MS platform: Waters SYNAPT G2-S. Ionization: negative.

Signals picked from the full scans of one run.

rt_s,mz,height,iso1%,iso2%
330,527.084,9.5e2,45,-
330,369.117,6.2e2,-,-
330,377.182,5.3e2,-,-
330,261.114,3.8e2,-,-
330,478.115,3.4e2,-,-
331,387.166,1.4e3,29,-
331,273.171,1.0e3,-,-
331,269.139,5.4e2,-,-
331,404.177,4.7e2,-,-
331,399.165,3.5e2,-,-
331,415.198,3.4e2,-,-
331,219.105,2.9e2,-,-
331,313.165,2.8e2,-,-
332,243.124,1.3e3,-,-
332,427.198,4.6e2,-,-
332,285.170,2.7e2,-,-
334,260.096,1.5e3,-,-
334,259.097,6.8e2,-,-
334,537.126,4.3e2,-,-
334,203.083,4.0e2,-,-
334,252.134,3.3e2,-,-
334,146.961,3.2e2,-,-
334,329.028,3.0e2,-,-
335,242.140,4.3e3,-,-
335,116.035,1.5e3,-,-
335,270.135,1.1e3,-,-
335,579.115,6.1e2,-,-
335,310.127,5.6e2,-,-
335,187.098,4.2e2,-,-
335,429.208,4.2e2,-,-
335,239.092,3.8e2,-,-
335,227.129,3.4e2,-,-
335,598.127,2.8e2,-,-
336,453.174,9.9e2,-,-
336,293.060,6.6e2,-,-
336,345.155,5.1e2,-,-
337,196.098,2.6e3,-,-
337,397.149,1.8e3,-,-
337,413.180,1.1e3,-,-
337,447.132,7.4e2,-,-
337,229.145,4.5e2,-,-
337,857.184,4.2e2,-,-
338,245.140,2.5e3,14,-
338,557.134,2.5e3,28,-
338,459.094,1.7e3,32,-
338,415.189,9.6e2,-,-
338,254.140,8.6e2,-,-
338,356.120,2.9e2,-,-
338,349.084,2.8e2,-,-
338,101.024,2.8e2,-,-
339,109.029,3.1e3,-,-
339,175.024,3.0e3,-,-
339,166.087,1.7e3,-,-
339,113.024,1.6e3,-,-
339,511.085,1.6e3,29,-
339,404.173,1.5e3,-,-
339,695.177,1.1e3,36,16
339,373.187,1.1e3,-,-
339,431.229,9.6e2,-,-
339,299.186,7.5e2,-,-
339,248.989,3.2e2,-,-
339,313.127,2.8e2,-,-
340,267.067,3.1e3,-,-
340,285.040,2.0e3,-,-
340,252.043,1.2e3,-,-
340,262.112,8.1e2,-,-
340,393.122,7.4e2,-,-
340,260.989,6.1e2,-,-
340,363.168,5.0e2,-,-
340,777.114,5.0e2,-,-
340,280.120,4.7e2,-,-
340,543.046,4.6e2,-,-
340,436.165,4.4e2,-,-
340,315.103,3.9e2,-,-
340,639.150,2.7e2,-,-
341,373.130,2.8e3,-,-
341,445.244,1.9e3,-,-
341,201.113,1.3e3,-,-
341,337.094,8.0e2,-,-
341,401.145,4.9e2,-,-
341,691.119,3.9e2,-,-
341,376.143,3.8e2,-,-
341,559.136,2.8e2,-,-
342,285.134,3.2e3,-,-
342,479.104,1.9e3,24,-
342,241.145,1.5e3,-,-
342,471.092,1.2e3,-,-
342,385.150,8.4e2,-,-
342,273.076,7.2e2,-,-
342,577.120,5.9e2,-,-
342,285.077,5.8e2,-,-
342,371.082,5.8e2,-,-
342,251.129,5.4e2,-,-
342,271.061,4.9e2,-,-
342,475.089,4.7e2,-,-
342,307.116,4.2e2,-,-
342,185.118,3.1e2,-,-
342,333.716,2.9e2,-,-
342,360.113,2.8e2,-,-
342,445.076,2.7e2,-,-
343,463.124,2.9e3,-,-
343,135.009,2.5e3,-,-
343,199.116,1.6e3,-,-
343,223.040,1.3e3,-,-
343,783.126,1.1e3,-,-
343,395.172,1.0e3,-,-
343,554.111,9.6e2,-,-
343,266.101,9.1e2,25,-
343,197.118,8.4e2,-,-
343,400.996,5.9e2,-,-
343,527.036,5.8e2,-,-
343,255.160,5.7e2,-,-
343,315.182,4.8e2,-,-
343,393.073,4.7e2,-,-
343,431.190,4.5e2,-,-
343,509.015,4.0e2,-,-
343,704.981,3.9e2,-,-
343,333.436,3.3e2,-,-
343,393.159,3.2e2,-,-
343,457.209,3.2e2,-,-
343,333.653,3.1e2,-,-
344,410.180,1.6e3,-,-
344,371.136,1.4e3,-,-
344,222.078,1.2e3,-,-
344,371.172,7.0e2,-,-
344,167.050,4.4e2,-,-
344,827.168,4.2e2,-,-
344,196.051,3.8e2,-,-
344,333.756,3.8e2,-,-
344,197.060,3.7e2,-,-
344,712.079,2.9e2,-,-
346,365.034,2.1e3,18,-
346,443.193,1.8e3,-,-
346,224.047,1.5e3,-,-
346,459.225,1.4e3,-,-
346,425.182,8.6e2,-,-
346,258.992,6.3e2,-,-
346,155.024,4.2e2,-,-
346,333.679,4.0e2,-,-
346,452.961,3.7e2,-,-
346,372.148,3.1e2,-,-
347,363.166,3.2e3,-,-
347,689.004,3.0e3,39,15
347,429.213,2.4e3,25,-
347,257.082,1.3e3,-,-
347,359.171,1.2e3,-,-
347,301.148,9.5e2,-,-
347,195.045,9.2e2,-,-
347,225.055,8.6e2,-,-
347,373.152,8.0e2,-,-
347,462.967,7.2e2,-,-
347,452.956,5.5e2,-,-
347,367.014,4.4e2,-,-
347,333.733,3.7e2,-,-
347,565.222,2.9e2,-,-
347,333.706,2.6e2,-,-
348,271.155,2.3e3,18,-
348,381.102,2.1e3,31,-
348,287.187,8.3e2,-,-
348,270.135,6.9e2,-,-
348,511.059,4.8e2,-,-
348,333.568,3.9e2,-,-
348,719.016,3.9e2,-,-
348,333.084,3.0e2,-,-
348,421.163,2.6e2,-,-
349,391.198,4.3e3,20,-
349,351.018,2.0e3,22,-
349,429.177,1.3e3,-,-
349,209.060,1.1e3,-,-
349,253.145,7.7e2,-,-
349,423.165,7.4e2,-,-
349,333.034,4.6e2,-,-
349,263.129,4.3e2,-,-
349,333.722,4.2e2,-,-
349,460.231,3.1e2,-,-
349,333.648,3.1e2,-,-
350,269.176,5.0e3,-,-
350,432.225,2.7e3,-,-
350,431.228,1.4e3,-,-
350,365.011,6.5e2,-,-
350,527.053,6.2e2,-,-
350,288.127,5.5e2,-,-
350,637.140,3.7e2,-,-
351,245.140,3.7e3,-,-
351,497.076,1.9e3,25,-
351,441.180,1.8e3,-,-
351,287.149,1.7e3,-,-
351,239.069,1.5e3,-,-
351,157.123,1.1e3,-,-
351,447.198,1.0e3,-,-
351,557.112,9.4e2,-,-
351,627.137,8.6e2,44,-
351,291.091,7.6e2,-,-
351,208.052,5.9e2,-,-
351,309.133,3.5e2,-,-
351,579.093,3.4e2,-,-
351,421.153,3.1e2,-,-
351,461.238,2.6e2,-,-
352,303.144,1.7e3,-,-
352,1037.384,1.7e3,-,-
